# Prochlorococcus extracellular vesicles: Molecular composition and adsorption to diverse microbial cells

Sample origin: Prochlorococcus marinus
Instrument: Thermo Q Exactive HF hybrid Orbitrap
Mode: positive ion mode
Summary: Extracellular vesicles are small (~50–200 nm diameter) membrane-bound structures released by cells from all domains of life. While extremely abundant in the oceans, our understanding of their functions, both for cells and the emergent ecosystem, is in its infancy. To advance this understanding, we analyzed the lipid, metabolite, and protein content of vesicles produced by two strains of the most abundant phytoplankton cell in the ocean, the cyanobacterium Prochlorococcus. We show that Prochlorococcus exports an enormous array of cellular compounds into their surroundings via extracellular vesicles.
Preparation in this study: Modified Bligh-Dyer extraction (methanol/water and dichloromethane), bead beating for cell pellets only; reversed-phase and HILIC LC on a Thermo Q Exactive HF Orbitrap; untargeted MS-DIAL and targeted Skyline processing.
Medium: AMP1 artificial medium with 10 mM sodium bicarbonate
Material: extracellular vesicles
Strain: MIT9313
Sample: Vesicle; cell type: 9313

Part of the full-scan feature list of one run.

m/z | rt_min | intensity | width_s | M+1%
310.913 | 23.20 | 1.7e6 | 17 | -
245.949 | 23.20 | 9.9e5 | 13 | -
226.904 | 23.22 | 1.1e7 | 22 | -
266.897 | 23.22 | 7.3e6 | 25 | -
186.912 | 23.22 | 6.6e6 | 16 | -
292.908 | 23.22 | 3.4e6 | 27 | 14
270.894 | 23.22 | 1.4e6 | 25 | -
248.912 | 23.22 | 1.2e6 | 18 | -
202.922 | 23.22 | 1.1e6 | 22 | -
268.893 | 23.22 | 7.9e5 | 17 | -
332.894 | 23.22 | 7.3e5 | 17 | 20
308.886 | 23.22 | 6.5e5 | 13 | -
394.895 | 23.22 | 6.2e5 | 22 | -
226.936 | 23.23 | 3.6e6 | 18 | 13
358.880 | 23.23 | 2.0e6 | 24 | 15
438.859 | 23.23 | 1.4e6 | 29 | -
398.872 | 23.23 | 1.4e6 | 26 | 19
310.887 | 23.23 | 7.2e5 | 24 | -
416.877 | 23.25 | 1.3e6 | 23 | -
376.859 | 23.25 | 1.0e6 | 27 | -
416.852 | 23.25 | 7.0e5 | 30 | -
332.869 | 23.26 | 2.7e6 | 29 | -
460.841 | 23.26 | 1.9e6 | 30 | -
482.823 | 23.26 | 1.7e6 | 31 | -
584.842 | 23.26 | 1.7e6 | 28 | 10
500.860 | 23.26 | 1.6e6 | 28 | -
522.841 | 23.26 | 1.4e6 | 27 | -
562.860 | 23.26 | 1.3e6 | 25 | -
606.824 | 23.26 | 1.1e6 | 27 | -
354.877 | 23.26 | 1.0e6 | 23 | -
858.771 | 23.26 | 6.7e5 | 31 | -
522.816 | 23.28 | 1.3e6 | 29 | -
628.806 | 23.28 | 6.8e5 | 31 | -
464.844 | 23.29 | 1.7e6 | 24 | 18
668.824 | 23.29 | 1.6e6 | 28 | 9
650.788 | 23.29 | 8.5e5 | 44 | -
504.836 | 23.29 | 6.2e5 | 23 | -
332.901 | 23.29 | 5.9e5 | 15 | -
118.087 | 23.31 | 2.6e6 | 8 | -
398.841 | 23.31 | 1.5e6 | 29 | -
690.806 | 23.31 | 1.4e6 | 35 | 7
752.807 | 23.31 | 9.9e5 | 34 | -
774.788 | 23.31 | 9.1e5 | 27 | -
836.790 | 23.31 | 7.7e5 | 33 | -
478.877 | 23.31 | 7.2e5 | 16 | -
570.809 | 23.31 | 6.5e5 | 39 | -
544.824 | 23.32 | 1.2e6 | 35 | 6
438.833 | 23.32 | 5.7e5 | 25 | -
103.087 | 23.40 | 1.9e6 | 4 | -
85.077 | 23.40 | 1.7e6 | 4 | -
119.082 | 23.40 | 1.4e6 | 6 | -
676.774 | 23.41 | 6.4e5 | 44 | -
130.958 | 23.43 | 2.5e6 | 16 | -
588.788 | 23.43 | 1.1e6 | 36 | -
554.825 | 23.44 | 7.8e5 | 26 | -
672.770 | 23.44 | 7.4e5 | 32 | -
694.753 | 23.49 | 8.0e5 | 47 | -
716.734 | 23.49 | 6.7e5 | 63 | -
514.834 | 23.55 | 9.9e5 | 57 | -
83.061 | 23.56 | 2.2e6 | 14 | 5
236.933 | 23.57 | 1.4e6 | 67 | -
342.898 | 23.57 | 1.3e6 | 64 | -
822.743 | 23.57 | 1.0e6 | 47 | -
341.885 | 23.59 | 2.0e6 | 64 | -
104.009 | 23.59 | 1.3e6 | 23 | -
554.816 | 23.59 | 6.0e5 | 4 | -
897.758 | 23.60 | 6.9e5 | 33 | -
855.767 | 23.62 | 1.2e6 | 43 | -
185.115 | 23.62 | 8.5e5 | 60 | -
103.087 | 23.62 | 6.2e5 | 4 | -
426.869 | 23.63 | 6.5e5 | 64 | -
302.905 | 23.65 | 2.2e6 | 68 | -
832.814 | 23.65 | 6.0e5 | 6 | -
314.903 | 23.66 | 1.8e7 | 64 | -
654.830 | 23.66 | 1.3e7 | 59 | -
844.724 | 23.66 | 1.2e6 | 50 | -
571.851 | 23.66 | 1.2e6 | 57 | -
448.864 | 23.66 | 1.1e6 | 60 | -
620.798 | 23.66 | 6.7e5 | 49 | -
778.830 | 23.68 | 1.1e7 | 56 | -
633.851 | 23.68 | 1.9e6 | 57 | -
487.843 | 23.68 | 1.4e6 | 59 | -
404.887 | 23.68 | 7.6e5 | 58 | -
694.848 | 23.69 | 1.7e7 | 58 | -
550.870 | 23.69 | 9.5e5 | 58 | -
720.776 | 23.72 | 6.1e6 | 54 | -
275.914 | 23.72 | 3.0e6 | 64 | -
769.812 | 23.72 | 2.9e6 | 44 | 17
833.785 | 23.72 | 2.0e6 | 42 | -
625.787 | 23.72 | 1.7e6 | 45 | -
612.870 | 23.72 | 1.0e6 | 58 | -
707.811 | 23.72 | 9.7e5 | 34 | -
877.749 | 23.72 | 9.6e5 | 35 | -
488.843 | 23.72 | 8.4e5 | 55 | -
677.815 | 23.72 | 8.3e5 | 55 | -
634.820 | 23.72 | 6.7e5 | 12 | -
888.743 | 23.72 | 6.1e5 | 18 | -
860.792 | 23.72 | 5.9e5 | 5 | -
636.793 | 23.74 | 9.4e6 | 56 | -
822.794 | 23.74 | 6.9e6 | 54 | 15
853.794 | 23.74 | 3.3e6 | 45 | -
235.921 | 23.74 | 3.0e6 | 66 | -
711.757 | 23.74 | 2.2e6 | 35 | -
813.776 | 23.74 | 1.5e6 | 38 | -
779.834 | 23.74 | 1.3e6 | 55 | -
740.784 | 23.74 | 1.2e6 | 29 | -
801.314 | 23.74 | 1.1e6 | 32 | -
771.784 | 23.74 | 1.0e6 | 43 | -
835.757 | 23.74 | 1.0e6 | 39 | -
783.778 | 23.74 | 7.2e5 | 30 | 29
748.332 | 23.74 | 7.2e5 | 36 | -
823.296 | 23.74 | 6.0e5 | 9 | -
793.766 | 23.75 | 1.3e6 | 43 | 26
866.758 | 23.75 | 1.2e6 | 46 | -
729.794 | 23.75 | 9.7e5 | 31 | -
765.742 | 23.75 | 7.0e5 | 44 | 64
572.851 | 23.75 | 6.7e5 | 60 | -
531.833 | 23.75 | 6.1e5 | 54 | -
806.729 | 23.75 | 5.6e5 | 8 | -
526.834 | 23.77 | 3.3e6 | 57 | -
398.885 | 23.77 | 2.4e6 | 60 | -
854.296 | 23.77 | 1.0e6 | 38 | -
186.957 | 23.77 | 7.9e5 | 68 | -
234.918 | 23.78 | 1.2e8 | 66 | -
380.875 | 23.78 | 3.8e7 | 63 | -
420.867 | 23.78 | 1.3e7 | 60 | -
508.847 | 23.78 | 1.0e7 | 60 | -
354.895 | 23.78 | 8.9e6 | 63 | -
698.766 | 23.78 | 5.2e6 | 55 | -
848.722 | 23.78 | 1.6e6 | 43 | -
382.904 | 23.78 | 1.1e6 | 58 | -
753.748 | 23.78 | 1.0e6 | 40 | -
425.868 | 23.78 | 1.0e6 | 60 | -
731.756 | 23.78 | 9.7e5 | 38 | -
824.764 | 23.78 | 9.3e5 | 46 | -
298.922 | 23.78 | 8.7e5 | 63 | -
721.779 | 23.78 | 6.6e5 | 32 | -
615.815 | 23.78 | 6.4e5 | 45 | -
780.837 | 23.78 | 6.3e5 | 53 | -
612.838 | 23.78 | 6.1e5 | 9 | -
802.781 | 23.80 | 1.2e6 | 45 | -
667.794 | 23.80 | 9.6e5 | 30 | -
637.798 | 23.80 | 8.5e5 | 53 | -
593.832 | 23.80 | 7.8e5 | 55 | -
812.805 | 23.80 | 6.8e5 | 16 | -
142.967 | 23.80 | 6.6e5 | 65 | -
805.761 | 23.81 | 6.2e5 | 38 | -
865.287 | 23.81 | 6.0e5 | 36 | -
780.802 | 23.83 | 2.0e6 | 40 | -
802.821 | 23.83 | 7.5e5 | 50 | -
541.819 | 23.83 | 6.5e5 | 18 | -
866.723 | 23.83 | 6.0e5 | 37 | -
782.776 | 23.84 | 4.7e6 | 55 | -
826.740 | 23.84 | 4.6e6 | 53 | -
864.783 | 23.84 | 2.0e6 | 44 | -
549.869 | 23.84 | 1.8e6 | 61 | -
297.921 | 23.84 | 1.5e6 | 64 | -
408.869 | 23.84 | 1.4e6 | 61 | -
700.767 | 23.84 | 1.2e6 | 45 | -
751.776 | 23.84 | 1.1e6 | 31 | -
845.758 | 23.84 | 1.0e6 | 55 | -
885.297 | 23.84 | 9.5e5 | 35 | -
817.721 | 23.84 | 8.9e5 | 19 | -
890.710 | 23.84 | 7.8e5 | 31 | -
773.758 | 23.86 | 7.2e5 | 34 | -
315.906 | 23.86 | 5.9e5 | 62 | -
114.559 | 23.86 | 5.6e5 | 12 | -
208.939 | 23.87 | 2.9e7 | 66 | -
486.839 | 23.87 | 2.6e7 | 60 | -
252.928 | 23.87 | 2.2e7 | 66 | -
464.883 | 23.87 | 1.9e7 | 64 | 7
592.803 | 23.87 | 1.1e7 | 58 | 7
358.892 | 23.87 | 7.8e6 | 63 | -
129.957 | 23.87 | 5.9e6 | 69 | -
106.972 | 23.87 | 3.9e6 | 64 | -
381.904 | 23.87 | 1.8e6 | 65 | -
859.712 | 23.87 | 9.3e5 | 42 | -
382.878 | 23.87 | 8.2e5 | 63 | -
761.796 | 23.87 | 6.1e5 | 22 | 25
446.846 | 23.89 | 2.9e7 | 61 | -
552.811 | 23.89 | 2.2e7 | 58 | -
424.864 | 23.89 | 2.0e7 | 63 | -
716.830 | 23.89 | 1.8e7 | 58 | -
486.865 | 23.89 | 1.8e7 | 63 | 7
800.812 | 23.89 | 1.5e7 | 55 | -
658.775 | 23.89 | 1.4e7 | 55 | 8
530.829 | 23.89 | 8.1e6 | 58 | -
764.739 | 23.89 | 7.6e6 | 54 | -
804.759 | 23.89 | 5.3e6 | 53 | -
842.803 | 23.89 | 4.5e6 | 48 | 17
678.773 | 23.89 | 1.7e6 | 42 | -
875.776 | 23.89 | 1.6e6 | 41 | -
248.931 | 23.89 | 1.6e6 | 64 | -
381.878 | 23.89 | 1.6e6 | 63 | -
815.749 | 23.89 | 1.5e6 | 38 | -
795.739 | 23.89 | 1.2e6 | 38 | -
253.962 | 23.89 | 8.7e5 | 64 | -
888.708 | 23.89 | 7.6e5 | 55 | -
832.314 | 23.89 | 7.3e5 | 27 | -
421.870 | 23.89 | 5.6e5 | 56 | -
570.847 | 23.90 | 1.5e7 | 60 | -
862.813 | 23.90 | 5.2e6 | 55 | -
236.922 | 23.90 | 1.7e6 | 67 | -
749.803 | 23.90 | 1.3e6 | 37 | -
784.745 | 23.90 | 9.7e5 | 33 | -
762.766 | 23.90 | 8.7e5 | 42 | -
790.323 | 23.90 | 6.5e5 | 27 | -
509.851 | 23.90 | 6.3e5 | 58 | -
526.883 | 23.92 | 3.4e7 | 64 | 8
380.900 | 23.92 | 3.1e7 | 65 | -
402.882 | 23.92 | 2.4e7 | 64 | -
548.865 | 23.92 | 2.2e7 | 63 | -
632.848 | 23.92 | 2.0e7 | 58 | -
610.866 | 23.92 | 1.8e7 | 62 | 9
274.936 | 23.92 | 1.6e7 | 67 | 4
358.918 | 23.92 | 1.4e7 | 65 | -
442.901 | 23.92 | 1.1e7 | 64 | -
676.812 | 23.92 | 8.9e6 | 57 | -
884.795 | 23.92 | 8.8e6 | 53 | 17
209.973 | 23.92 | 5.0e6 | 65 | -
758.821 | 23.92 | 3.6e6 | 50 | -
811.803 | 23.92 | 3.5e6 | 48 | -
147.998 | 23.92 | 2.7e6 | 44 | -
789.821 | 23.92 | 2.7e6 | 43 | -
873.804 | 23.92 | 2.6e6 | 42 | 21
705.839 | 23.92 | 2.0e6 | 36 | 17
695.852 | 23.92 | 1.9e6 | 56 | -
791.794 | 23.92 | 1.8e6 | 37 | -
843.305 | 23.92 | 1.5e6 | 28 | -
870.703 | 23.92 | 1.5e6 | 43 | -
169.949 | 23.92 | 1.2e6 | 68 | -
886.762 | 23.92 | 1.0e6 | 12 | -
718.803 | 23.92 | 9.5e5 | 27 | -
770.313 | 23.92 | 8.0e5 | 18 | -
643.838 | 23.92 | 8.0e5 | 48 | -
621.856 | 23.92 | 7.3e5 | 29 | -
554.816 | 23.92 | 7.1e5 | 21 | -
857.740 | 23.92 | 6.9e5 | 25 | -
827.742 | 23.92 | 6.4e5 | 36 | -
874.305 | 23.92 | 6.3e5 | 35 | 87
760.794 | 23.93 | 3.8e6 | 53 | -
831.813 | 23.93 | 2.8e6 | 46 | -
801.816 | 23.93 | 2.0e6 | 53 | -
696.820 | 23.93 | 1.2e6 | 48 | -
342.886 | 23.93 | 1.0e6 | 62 | -
812.305 | 23.93 | 7.3e5 | 45 | -
645.811 | 23.93 | 6.1e5 | 13 | -
837.730 | 23.95 | 1.9e6 | 41 | -
276.914 | 23.95 | 1.9e6 | 64 | -
685.830 | 23.95 | 1.4e6 | 50 | 22
665.820 | 23.95 | 7.0e5 | 24 | -
130.958 | 23.96 | 3.3e6 | 55 | -
844.775 | 23.96 | 2.8e6 | 53 | -
727.821 | 23.96 | 2.4e6 | 38 | 14
895.786 | 23.96 | 2.2e6 | 47 | -
717.833 | 23.96 | 2.0e6 | 56 | 49
655.833 | 23.96 | 1.2e6 | 56 | 52
889.748 | 23.96 | 1.2e6 | 47 | -
846.749 | 23.96 | 9.3e5 | 30 | -
689.776 | 23.96 | 8.5e5 | 16 | -
623.829 | 23.96 | 6.0e5 | 10 | -
128.954 | 23.98 | 4.9e8 | 69 | -
274.910 | 23.98 | 1.1e8 | 65 | -
168.946 | 23.98 | 7.9e7 | 68 | -
340.882 | 23.98 | 5.2e7 | 64 | -
318.900 | 23.98 | 4.3e7 | 65 | 5
296.918 | 23.98 | 3.7e7 | 66 | -
212.936 | 23.98 | 9.0e6 | 67 | -
592.829 | 23.98 | 8.9e6 | 58 | -
738.812 | 23.98 | 8.5e6 | 55 | 12
614.811 | 23.98 | 8.0e6 | 56 | -
698.794 | 23.98 | 7.0e6 | 55 | 10
742.758 | 23.98 | 4.1e6 | 55 | -
747.830 | 23.98 | 2.5e6 | 44 | -
553.814 | 23.98 | 1.5e6 | 57 | -
605.793 | 23.98 | 1.5e6 | 41 | -
403.886 | 23.98 | 1.3e6 | 62 | -
634.852 | 23.98 | 1.0e6 | 58 | -
656.802 | 23.98 | 8.4e5 | 16 | -
594.805 | 23.98 | 8.0e5 | 53 | -
687.802 | 23.98 | 8.0e5 | 44 | -
488.869 | 23.98 | 7.3e5 | 62 | -
447.850 | 23.99 | 1.7e6 | 60 | 33
709.785 | 23.99 | 1.0e6 | 40 | -
854.797 | 23.99 | 7.4e5 | 5 | -
868.731 | 23.99 | 7.3e5 | 23 | -
170.983 | 24.01 | 5.7e5 | 53 | -
170.950 | 24.04 | 7.7e5 | 66 | -
466.887 | 24.05 | 7.7e5 | 60 | -
674.839 | 24.07 | 1.5e6 | 46 | 22
663.848 | 24.07 | 1.3e6 | 36 | -
696.853 | 24.07 | 9.9e5 | 57 | -
443.904 | 24.07 | 8.1e5 | 58 | -
759.322 | 24.07 | 8.0e5 | 42 | -
863.816 | 24.07 | 7.7e5 | 52 | -
253.932 | 24.08 | 6.2e5 | 64 | -
169.980 | 24.11 | 1.2e7 | 67 | -
104.009 | 24.11 | 1.7e6 | 40 | -
359.922 | 24.11 | 9.4e5 | 64 | -
845.716 | 24.16 | 5.6e5 | 14 | -
808.799 | 24.20 | 1.6e6 | 18 | 22
819.791 | 24.20 | 1.2e6 | 17 | 26
724.817 | 24.20 | 9.7e5 | 16 | -
839.801 | 24.20 | 9.5e5 | 14 | -
830.781 | 24.20 | 8.9e5 | 13 | -
797.809 | 24.20 | 8.7e5 | 20 | -
788.792 | 24.20 | 7.7e5 | 12 | -
768.781 | 24.20 | 5.8e5 | 18 | -
850.791 | 24.22 | 1.6e6 | 16 | 23
766.808 | 24.22 | 1.4e6 | 13 | 20
777.800 | 24.22 | 1.1e6 | 10 | -
682.826 | 24.22 | 7.4e5 | 7 | -
834.726 | 24.22 | 6.2e5 | 13 | -
892.782 | 24.23 | 9.6e5 | 18 | -
713.826 | 24.23 | 6.6e5 | 15 | -
693.817 | 24.23 | 5.8e5 | 13 | -
861.781 | 24.25 | 1.3e6 | 16 | -
755.818 | 24.25 | 8.9e5 | 13 | -
735.808 | 24.25 | 8.6e5 | 17 | -
872.773 | 24.25 | 7.1e5 | 15 | -
856.708 | 24.25 | 6.6e5 | 6 | -
851.292 | 24.25 | 6.6e5 | 6 | 57
841.773 | 24.25 | 5.8e5 | 14 | -
90.977 | 24.25 | 5.5e5 | 49 | -
105.043 | 24.26 | 2.9e7 | 36 | 4
881.790 | 24.26 | 8.1e5 | 12 | -
251.944 | 24.26 | 5.8e5 | 17 | -
785.786 | 24.28 | 6.9e5 | 9 | -
746.799 | 24.29 | 5.6e5 | 11 | -
758.733 | 24.31 | 1.1e6 | 17 | -
776.768 | 24.31 | 9.4e5 | 12 | -
630.785 | 24.32 | 2.1e6 | 13 | -
780.714 | 24.32 | 2.0e6 | 17 | -
736.750 | 24.32 | 1.5e6 | 16 | -
838.768 | 24.32 | 1.5e6 | 12 | -
714.738 | 24.32 | 1.3e6 | 14 | -
820.733 | 24.32 | 1.2e6 | 17 | -
869.769 | 24.32 | 9.4e5 | 7 | -
396.849 | 24.34 | 1.4e7 | 11 | 4
462.820 | 24.34 | 7.6e6 | 13 | 5
502.813 | 24.34 | 6.7e6 | 12 | 5
564.839 | 24.34 | 6.7e6 | 12 | 9
568.785 | 24.34 | 6.5e6 | 13 | -
648.822 | 24.34 | 6.1e6 | 12 | 8
502.839 | 24.34 | 5.2e6 | 12 | 7
732.804 | 24.34 | 4.9e6 | 12 | 10
440.839 | 24.34 | 4.6e6 | 11 | -
586.821 | 24.34 | 4.0e6 | 12 | 8
436.841 | 24.34 | 4.0e6 | 13 | -
816.786 | 24.34 | 3.8e6 | 12 | 15
670.804 | 24.34 | 3.5e6 | 13 | 9
674.749 | 24.34 | 3.4e6 | 15 | -
608.777 | 24.34 | 3.3e6 | 15 | -
524.821 | 24.34 | 3.0e6 | 12 | -
794.805 | 24.34 | 2.6e6 | 12 | 12
652.768 | 24.34 | 2.4e6 | 15 | -
546.804 | 24.34 | 2.3e6 | 13 | -
608.803 | 24.34 | 2.3e6 | 12 | -
692.785 | 24.34 | 2.2e6 | 13 | -
754.786 | 24.34 | 2.1e6 | 13 | -
714.770 | 24.34 | 1.8e6 | 13 | -
842.714 | 24.34 | 1.1e6 | 12 | -
798.750 | 24.34 | 1.1e6 | 13 | -
858.777 | 24.34 | 9.0e5 | 11 | -
878.788 | 24.34 | 8.6e5 | 13 | -
860.749 | 24.34 | 6.9e5 | 10 | -
814.724 | 24.34 | 5.9e5 | 6 | -
290.884 | 24.35 | 3.2e7 | 9 | 2
356.856 | 24.35 | 1.6e7 | 9 | 4
334.874 | 24.35 | 1.4e7 | 9 | 4
542.857 | 24.35 | 1.2e7 | 9 | 8
396.874 | 24.35 | 8.3e6 | 8 | 6
418.856 | 24.35 | 6.0e6 | 9 | 4
480.857 | 24.35 | 5.3e6 | 12 | 7
626.840 | 24.35 | 5.2e6 | 11 | 10
330.877 | 24.35 | 5.1e6 | 9 | -
710.822 | 24.35 | 5.0e6 | 13 | 9
584.759 | 24.35 | 3.8e6 | 5 | -
458.875 | 24.35 | 3.5e6 | 8 | -
690.723 | 24.35 | 2.2e6 | 5 | -
832.761 | 24.35 | 2.0e6 | 6 | -
624.751 | 24.35 | 1.7e6 | 6 | -
770.760 | 24.35 | 1.6e6 | 5 | -
646.760 | 24.35 | 1.2e6 | 6 | -
796.691 | 24.35 | 1.2e6 | 9 | -
370.869 | 24.35 | 1.1e6 | 8 | -
854.741 | 24.35 | 1.0e6 | 5 | -
752.725 | 24.35 | 9.8e5 | 5 | -
730.711 | 24.35 | 8.7e5 | 4 | -
374.867 | 24.35 | 7.8e5 | 7 | -
774.706 | 24.35 | 6.5e5 | 4 | -
792.741 | 24.35 | 6.1e5 | 6 | -
858.689 | 24.35 | 6.1e5 | 5 | -
836.709 | 24.35 | 5.9e5 | 5 | -
250.892 | 24.37 | 3.3e7 | 9 | 3
312.892 | 24.37 | 1.0e7 | 10 | 4
224.912 | 24.37 | 7.9e6 | 10 | -
268.902 | 24.37 | 7.0e6 | 10 | -
518.787 | 24.37 | 3.4e6 | 6 | -
374.893 | 24.37 | 3.3e6 | 8 | -
